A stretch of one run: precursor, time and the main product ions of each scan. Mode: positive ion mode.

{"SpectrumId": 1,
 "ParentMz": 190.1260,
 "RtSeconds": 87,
 "mz_values": [77.043, 91.058, 92.063, 103.056, 104.051, 106.070, 107.055, 117.067, 118.068, 119.075, 120.079, 130.075, 132.086, 149.111, 156.083, 161.079],
 "intensity_values": [64, 297, 72, 122, 69, 48, 52, 48, 999, 553, 99, 53, 40, 45, 45, 44]}

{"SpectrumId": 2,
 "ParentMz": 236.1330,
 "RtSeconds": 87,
 "mz_values": [91.059, 103.057, 104.061, 110.074, 115.056, 117.058, 118.068, 119.075, 120.082, 130.073, 156.083, 157.091, 172.115, 190.124],
 "intensity_values": [44, 273, 63, 69, 50, 50, 999, 969, 234, 66, 109, 89, 51, 51]}

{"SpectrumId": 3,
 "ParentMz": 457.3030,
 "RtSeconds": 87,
 "mz_values": [111.059, 132.084, 174.132, 175.135, 284.181, 441.273],
 "intensity_values": [619, 64, 999, 105, 195, 52]}

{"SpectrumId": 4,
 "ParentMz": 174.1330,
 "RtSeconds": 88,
 "mz_values": [77.042, 91.057, 106.067, 115.057, 116.062, 117.061, 118.068, 127.057, 130.068, 131.074, 132.084, 143.077, 144.084, 145.089, 157.091, 158.100, 159.107],
 "intensity_values": [83, 371, 105, 146, 43, 486, 221, 155, 559, 106, 194, 214, 999, 154, 47, 433, 120]}

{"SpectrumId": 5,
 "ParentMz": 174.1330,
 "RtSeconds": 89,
 "mz_values": [77.041, 91.057, 103.057, 106.067, 115.057, 116.058, 117.061, 118.068, 127.057, 130.068, 131.074, 132.085, 143.076, 144.084, 145.090, 158.100, 159.106],
 "intensity_values": [84, 298, 55, 99, 151, 53, 525, 227, 127, 602, 143, 152, 195, 999, 159, 487, 133]}

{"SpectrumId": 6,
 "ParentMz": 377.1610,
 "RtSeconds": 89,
 "mz_values": [87.028, 97.079, 103.057, 107.052, 131.054, 133.034, 245.133, 246.136, 377.158],
 "intensity_values": [96, 412, 260, 69, 55, 280, 999, 127, 83]}

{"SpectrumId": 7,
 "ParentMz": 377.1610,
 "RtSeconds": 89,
 "mz_values": [87.029, 97.079, 103.057, 107.052, 131.051, 133.035, 245.133, 246.138, 377.158],
 "intensity_values": [99, 400, 207, 73, 80, 314, 999, 142, 86]}

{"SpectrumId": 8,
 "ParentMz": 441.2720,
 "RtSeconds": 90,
 "mz_values": [105.074, 111.058, 115.057, 132.086, 134.100, 135.083, 174.131, 175.136, 275.164, 287.167, 301.171, 316.195, 331.223, 332.226, 343.222, 441.271],
 "intensity_values": [113, 716, 40, 39, 98, 54, 369, 96, 38, 39, 134, 59, 921, 206, 61, 999]}

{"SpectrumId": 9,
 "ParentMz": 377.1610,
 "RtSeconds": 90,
 "mz_values": [87.030, 97.079, 103.057, 107.052, 131.053, 133.035, 245.133, 246.136, 377.160],
 "intensity_values": [95, 418, 265, 72, 74, 344, 999, 129, 107]}

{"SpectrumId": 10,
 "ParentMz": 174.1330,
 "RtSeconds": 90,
 "mz_values": [77.042, 79.059, 89.041, 90.026, 91.056, 92.061, 103.059, 106.072, 115.057, 116.063, 117.061, 118.067, 127.060, 128.054, 128.065, 130.070, 131.074, 132.086, 142.081, 143.079, 144.084, 145.089, 158.100, 159.103],
 "intensity_values": [100, 73, 76, 65, 281, 74, 132, 77, 159, 77, 728, 359, 88, 96, 60, 424, 236, 236, 52, 273, 999, 152, 447, 158]}

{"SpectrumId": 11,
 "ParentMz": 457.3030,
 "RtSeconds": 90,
 "mz_values": [111.059, 132.082, 174.132, 175.133, 284.181, 331.222, 441.271],
 "intensity_values": [562, 86, 999, 101, 165, 66, 119]}

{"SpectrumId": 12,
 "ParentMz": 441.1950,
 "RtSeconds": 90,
 "mz_values": [79.058, 105.073, 107.053, 111.060, 115.056, 124.028, 132.081, 133.069, 134.099, 135.083, 136.073, 158.099, 166.095, 167.075, 171.108, 173.103, 174.132, 211.045, 260.135, 268.148, 275.155, 301.179, 308.304, 331.220, 332.221, 335.182, 343.227, 347.827],
 "intensity_values": [96, 870, 161, 637, 67, 82, 140, 445, 63, 295, 68, 225, 73, 75, 103, 70, 602, 212, 64, 64, 79, 178, 89, 999, 296, 73, 120, 84]}

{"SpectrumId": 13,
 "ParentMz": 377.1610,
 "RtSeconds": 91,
 "mz_values": [79.057, 87.029, 97.079, 103.057, 107.052, 131.052, 133.035, 245.134, 246.137, 377.162],
 "intensity_values": [46, 103, 399, 245, 73, 60, 359, 999, 147, 91]}

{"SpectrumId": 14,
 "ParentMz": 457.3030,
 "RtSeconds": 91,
 "mz_values": [111.059, 132.084, 133.069, 134.103, 135.081, 174.131, 175.136, 276.150, 284.179, 331.227, 347.251, 441.272, 442.275],
 "intensity_values": [417, 48, 53, 40, 65, 999, 77, 45, 178, 77, 40, 152, 106]}

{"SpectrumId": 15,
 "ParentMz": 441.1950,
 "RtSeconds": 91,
 "mz_values": [105.072, 111.059, 115.052, 117.074, 120.994, 133.070, 145.065, 152.059, 152.105, 158.115, 159.108, 167.107, 171.098, 173.101, 174.133, 177.040, 193.038, 211.044, 244.142, 249.062, 301.167, 315.192, 331.221, 332.227, 332.248, 343.218, 432.770, 441.194],
 "intensity_values": [148, 103, 174, 80, 82, 218, 102, 88, 78, 79, 82, 167, 110, 130, 288, 92, 260, 197, 100, 72, 212, 77, 999, 142, 99, 96, 103, 746]}

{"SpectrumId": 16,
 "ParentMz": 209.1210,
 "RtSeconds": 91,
 "mz_values": [77.042, 95.054, 107.052, 108.056, 135.085, 152.067, 167.077, 207.096],
 "intensity_values": [149, 70, 999, 86, 140, 43, 54, 42]}

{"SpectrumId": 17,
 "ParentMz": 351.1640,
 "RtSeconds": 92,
 "mz_values": [183.096, 194.098, 195.096, 206.097, 207.097, 208.103, 209.110, 221.110, 222.116, 233.111, 235.128, 259.128, 260.126, 262.102, 276.154],
 "intensity_values": [77, 47, 203, 93, 999, 639, 178, 60, 41, 62, 309, 94, 48, 96, 92]}

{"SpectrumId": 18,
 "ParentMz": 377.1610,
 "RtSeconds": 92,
 "mz_values": [79.057, 87.030, 97.079, 103.058, 107.053, 131.052, 133.035, 245.134, 246.137, 377.159],
 "intensity_values": [44, 112, 389, 215, 53, 62, 295, 999, 115, 109]}

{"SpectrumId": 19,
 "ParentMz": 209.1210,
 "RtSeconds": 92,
 "mz_values": [77.041, 79.057, 95.054, 107.053, 108.056, 135.083, 152.065, 207.098],
 "intensity_values": [105, 45, 51, 999, 53, 159, 45, 96]}

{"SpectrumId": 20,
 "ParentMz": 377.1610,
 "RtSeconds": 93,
 "mz_values": [87.028, 97.079, 103.057, 107.052, 131.053, 133.036, 229.105, 245.134, 246.137, 377.160],
 "intensity_values": [110, 311, 251, 75, 47, 275, 51, 999, 105, 120]}

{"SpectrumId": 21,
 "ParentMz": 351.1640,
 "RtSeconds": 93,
 "mz_values": [183.096, 195.096, 206.098, 207.097, 208.103, 209.110, 221.112, 233.111, 234.116, 235.127, 236.129, 247.125, 259.129, 262.104, 276.154],
 "intensity_values": [88, 192, 97, 999, 542, 150, 46, 57, 40, 297, 47, 43, 89, 103, 81]}

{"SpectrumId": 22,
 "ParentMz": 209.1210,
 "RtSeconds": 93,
 "mz_values": [77.040, 79.057, 95.052, 107.052, 108.056, 115.059, 135.083, 152.064, 207.096],
 "intensity_values": [64, 54, 113, 999, 49, 40, 191, 48, 60]}

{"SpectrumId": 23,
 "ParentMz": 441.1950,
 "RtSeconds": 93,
 "mz_values": [105.073, 107.054, 109.104, 111.058, 115.054, 116.056, 131.090, 133.067, 139.092, 151.087, 158.076, 163.021, 172.115, 182.097, 193.150, 203.067, 215.084, 228.097, 231.056, 233.123, 237.063, 267.043, 283.060, 289.222, 307.224, 331.230, 341.196, 441.195],
 "intensity_values": [999, 165, 498, 232, 227, 215, 198, 619, 150, 160, 167, 404, 430, 201, 162, 169, 150, 423, 152, 135, 145, 191, 138, 302, 165, 360, 203, 481]}

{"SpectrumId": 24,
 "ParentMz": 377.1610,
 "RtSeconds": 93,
 "mz_values": [79.055, 87.028, 97.079, 103.058, 107.052, 131.054, 133.035, 245.134, 246.137, 377.161],
 "intensity_values": [58, 112, 416, 272, 119, 56, 342, 999, 162, 122]}

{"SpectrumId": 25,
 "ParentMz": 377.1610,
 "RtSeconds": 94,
 "mz_values": [87.028, 97.080, 103.057, 107.052, 131.051, 133.035, 171.106, 172.115, 245.133, 246.139, 377.156],
 "intensity_values": [99, 441, 269, 58, 61, 341, 65, 59, 999, 120, 112]}

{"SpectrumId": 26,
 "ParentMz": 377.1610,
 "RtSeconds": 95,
 "mz_values": [77.041, 79.056, 87.028, 97.080, 103.058, 107.053, 110.081, 111.056, 131.054, 133.037, 171.107, 172.116, 212.075, 245.133, 246.137, 269.171, 304.144, 305.146],
 "intensity_values": [52, 48, 99, 317, 241, 101, 56, 43, 55, 245, 198, 142, 50, 999, 116, 164, 61, 44]}

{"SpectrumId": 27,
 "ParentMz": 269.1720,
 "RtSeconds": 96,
 "mz_values": [66.035, 100.119, 104.014, 115.058, 117.058, 117.073, 127.054, 128.065, 130.067, 136.060, 143.077, 144.084, 148.028, 155.088, 156.083, 157.093, 170.101, 171.105, 171.945, 172.117, 174.047, 181.091, 183.098, 197.109, 214.172, 216.145, 216.788, 269.168],
 "intensity_values": [61, 49, 73, 153, 50, 256, 53, 134, 70, 62, 308, 999, 58, 61, 345, 207, 579, 601, 160, 237, 54, 157, 78, 70, 83, 53, 77, 56]}

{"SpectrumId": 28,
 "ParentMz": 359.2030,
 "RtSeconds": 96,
 "mz_values": [77.042, 79.058, 95.063, 97.080, 103.057, 105.071, 107.051, 109.080, 110.087, 123.094, 131.052, 153.071, 165.144, 199.124, 211.149, 212.152, 245.135, 359.203],
 "intensity_values": [64, 88, 43, 616, 473, 47, 165, 125, 49, 44, 108, 84, 48, 41, 946, 86, 215, 999]}

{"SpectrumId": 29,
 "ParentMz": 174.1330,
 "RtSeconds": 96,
 "mz_values": [77.047, 91.056, 100.033, 103.056, 106.068, 115.056, 116.061, 117.062, 118.068, 121.050, 124.063, 127.059, 129.052, 130.066, 131.074, 132.083, 141.075, 143.077, 144.084, 145.071, 145.094, 146.102, 153.067, 158.100, 160.102, 165.076, 168.086, 170.104],
 "intensity_values": [96, 406, 51, 59, 144, 197, 109, 300, 257, 68, 77, 122, 47, 540, 83, 143, 53, 121, 999, 43, 77, 78, 46, 300, 66, 62, 44, 52]}

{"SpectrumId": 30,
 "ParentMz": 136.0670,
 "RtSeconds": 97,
 "mz_values": [65.018, 77.019, 81.058, 90.049, 91.056, 92.027, 94.043, 109.055, 119.038, 136.065],
 "intensity_values": [151, 64, 42, 51, 200, 257, 46, 55, 999, 169]}

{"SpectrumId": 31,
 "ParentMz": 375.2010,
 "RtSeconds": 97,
 "mz_values": [97.079, 133.036, 136.064, 240.140, 245.134, 288.114, 289.126, 303.139, 304.148],
 "intensity_values": [70, 69, 53, 43, 124, 45, 49, 999, 240]}

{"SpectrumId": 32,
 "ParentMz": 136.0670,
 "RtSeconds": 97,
 "mz_values": [67.031, 81.027, 91.056, 92.026, 94.039, 116.977, 117.066, 119.038, 120.042, 136.067],
 "intensity_values": [110, 42, 192, 363, 125, 59, 68, 999, 169, 181]}

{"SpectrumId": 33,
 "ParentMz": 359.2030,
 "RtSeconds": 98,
 "mz_values": [103.058, 109.079, 153.069, 211.148, 212.151, 245.132, 359.201],
 "intensity_values": [52, 48, 86, 999, 112, 267, 877]}

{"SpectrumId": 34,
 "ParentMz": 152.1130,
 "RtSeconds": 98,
 "mz_values": [91.060, 92.054, 93.058, 94.068, 108.084, 109.087, 127.058],
 "intensity_values": [42, 98, 191, 600, 999, 70, 49]}

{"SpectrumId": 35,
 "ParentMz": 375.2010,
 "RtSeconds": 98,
 "mz_values": [87.027, 97.079, 103.059, 107.052, 123.051, 133.035, 136.067, 168.084, 182.124, 196.111, 245.134, 246.129, 288.122, 303.139, 304.148, 305.157],
 "intensity_values": [56, 46, 150, 90, 63, 63, 69, 50, 44, 102, 331, 66, 50, 999, 182, 68]}

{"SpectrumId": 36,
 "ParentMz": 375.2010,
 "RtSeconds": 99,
 "mz_values": [87.029, 97.079, 103.057, 107.050, 109.080, 123.061, 131.053, 133.035, 136.067, 143.052, 145.094, 163.089, 167.075, 185.107, 197.125, 199.124, 213.087, 218.162, 219.109, 240.145, 241.136, 245.091, 245.136, 260.131, 288.116, 303.140, 304.146, 317.153],
 "intensity_values": [132, 399, 234, 157, 43, 72, 48, 179, 202, 49, 56, 67, 60, 48, 54, 107, 47, 45, 46, 98, 51, 52, 590, 50, 67, 999, 474, 61]}

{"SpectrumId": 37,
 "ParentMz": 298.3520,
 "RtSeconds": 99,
 "mz_values": [88.022, 100.081, 105.076, 115.056, 116.048, 116.061, 117.069, 136.064, 141.075, 149.947, 156.183, 158.194, 159.194, 167.077, 184.215, 186.225, 187.232, 298.352],
 "intensity_values": [16, 16, 16, 21, 14, 38, 20, 27, 23, 14, 22, 348, 65, 15, 43, 334, 24, 999]}

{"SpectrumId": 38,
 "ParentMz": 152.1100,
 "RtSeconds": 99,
 "mz_values": [77.037, 80.056, 92.056, 93.056, 93.066, 94.068, 95.074, 101.040, 108.084, 109.008, 109.086],
 "intensity_values": [44, 52, 78, 128, 59, 392, 141, 87, 999, 87, 136]}

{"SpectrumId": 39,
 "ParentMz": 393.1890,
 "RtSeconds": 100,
 "mz_values": [77.042, 79.056, 95.065, 97.079, 103.058, 104.061, 107.052, 109.080, 110.086, 131.052, 153.070, 154.079, 199.126, 245.134, 246.137, 393.188],
 "intensity_values": [77, 96, 46, 371, 694, 63, 195, 92, 58, 133, 116, 57, 76, 999, 107, 703]}

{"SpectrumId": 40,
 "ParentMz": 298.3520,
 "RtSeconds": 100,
 "mz_values": [71.091, 108.085, 116.054, 117.059, 147.077, 149.949, 156.178, 158.196, 159.198, 170.104, 184.211, 186.225, 187.227, 209.111, 236.151, 298.353],
 "intensity_values": [15, 32, 15, 19, 15, 22, 16, 316, 31, 14, 39, 276, 72, 13, 15, 999]}

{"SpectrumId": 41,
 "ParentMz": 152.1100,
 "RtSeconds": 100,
 "mz_values": [72.937, 91.055, 93.062, 94.068, 107.094, 108.086, 109.090, 119.078, 145.067],
 "intensity_values": [53, 76, 99, 523, 41, 999, 161, 43, 66]}

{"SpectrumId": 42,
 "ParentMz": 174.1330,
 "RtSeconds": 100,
 "mz_values": [68.054, 77.044, 90.046, 91.059, 103.057, 104.059, 106.070, 115.057, 116.060, 117.061, 118.066, 119.077, 122.060, 127.083, 128.051, 130.071, 131.069, 131.077, 132.083, 142.068, 143.079, 144.084, 146.031, 158.102, 159.105, 160.109, 161.081, 163.076],
 "intensity_values": [55, 243, 96, 413, 284, 59, 172, 264, 192, 999, 153, 78, 55, 72, 65, 104, 57, 110, 143, 104, 662, 633, 61, 664, 235, 59, 72, 59]}

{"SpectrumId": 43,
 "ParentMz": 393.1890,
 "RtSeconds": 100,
 "mz_values": [77.043, 79.057, 97.079, 103.057, 104.060, 107.053, 109.079, 110.088, 131.053, 153.070, 199.127, 245.134, 246.138, 393.188],
 "intensity_values": [42, 100, 456, 680, 56, 192, 118, 58, 126, 86, 51, 999, 112, 726]}

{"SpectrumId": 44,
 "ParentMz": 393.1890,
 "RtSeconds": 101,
 "mz_values": [77.041, 79.057, 97.079, 103.057, 107.053, 109.078, 110.086, 131.052, 153.071, 199.126, 245.133, 246.138, 393.188],
 "intensity_values": [45, 120, 457, 635, 180, 92, 42, 120, 93, 55, 999, 125, 691]}

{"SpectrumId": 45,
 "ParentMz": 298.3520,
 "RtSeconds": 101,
 "mz_values": [85.107, 86.098, 91.058, 94.068, 109.104, 119.077, 127.059, 132.072, 136.069, 142.070, 142.086, 145.101, 155.070, 156.087, 158.101, 158.194, 159.207, 168.092, 170.095, 184.212, 186.127, 186.226, 187.223, 187.239, 194.102, 198.134, 239.173, 298.352],
 "intensity_values": [31, 23, 31, 22, 33, 19, 21, 21, 21, 26, 21, 20, 33, 29, 21, 356, 21, 21, 33, 47, 44, 235, 38, 20, 20, 23, 34, 999]}

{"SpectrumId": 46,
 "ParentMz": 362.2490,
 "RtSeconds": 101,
 "mz_values": [84.085, 85.042, 86.100, 96.084, 112.079, 113.039, 113.110, 141.106, 152.147, 162.132, 169.100, 197.170, 225.163, 320.239, 321.239],
 "intensity_values": [110, 46, 69, 137, 62, 43, 104, 230, 81, 429, 43, 150, 230, 999, 195]}

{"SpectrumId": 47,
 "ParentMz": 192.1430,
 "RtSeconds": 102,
 "mz_values": [77.041, 79.058, 80.986, 103.058, 105.072, 107.055, 108.082, 134.100, 140.040],
 "intensity_values": [443, 207, 45, 468, 999, 41, 74, 48, 56]}

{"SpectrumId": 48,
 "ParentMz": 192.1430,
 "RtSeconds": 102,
 "mz_values": [77.042, 79.058, 91.058, 103.057, 104.059, 105.073, 106.076],
 "intensity_values": [272, 241, 55, 401, 57, 999, 89]}

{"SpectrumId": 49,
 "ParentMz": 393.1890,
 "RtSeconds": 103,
 "mz_values": [103.057, 131.052, 153.070, 199.127, 245.133, 246.136, 302.129, 393.185],
 "intensity_values": [62, 71, 75, 55, 999, 141, 46, 696]}

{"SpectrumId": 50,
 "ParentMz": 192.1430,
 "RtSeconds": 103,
 "mz_values": [77.042, 79.057, 91.059, 103.057, 105.073, 106.076],
 "intensity_values": [287, 201, 45, 388, 999, 63]}

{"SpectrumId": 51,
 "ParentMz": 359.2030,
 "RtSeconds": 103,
 "mz_values": [77.040, 79.057, 97.079, 103.057, 107.052, 109.079, 110.085, 131.053, 153.068, 162.130, 165.142, 199.129, 211.149, 212.150, 245.134, 320.241, 359.203],
 "intensity_values": [56, 86, 642, 435, 154, 140, 48, 82, 80, 46, 46, 60, 999, 104, 191, 66, 996]}

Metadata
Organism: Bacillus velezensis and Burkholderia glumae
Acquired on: Xevo G2 Q-Tof
Preparation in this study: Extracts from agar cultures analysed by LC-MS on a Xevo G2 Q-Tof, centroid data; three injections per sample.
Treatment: co-culture with B. glumae
Setting: co-culture zone, B. velezensis side
Title: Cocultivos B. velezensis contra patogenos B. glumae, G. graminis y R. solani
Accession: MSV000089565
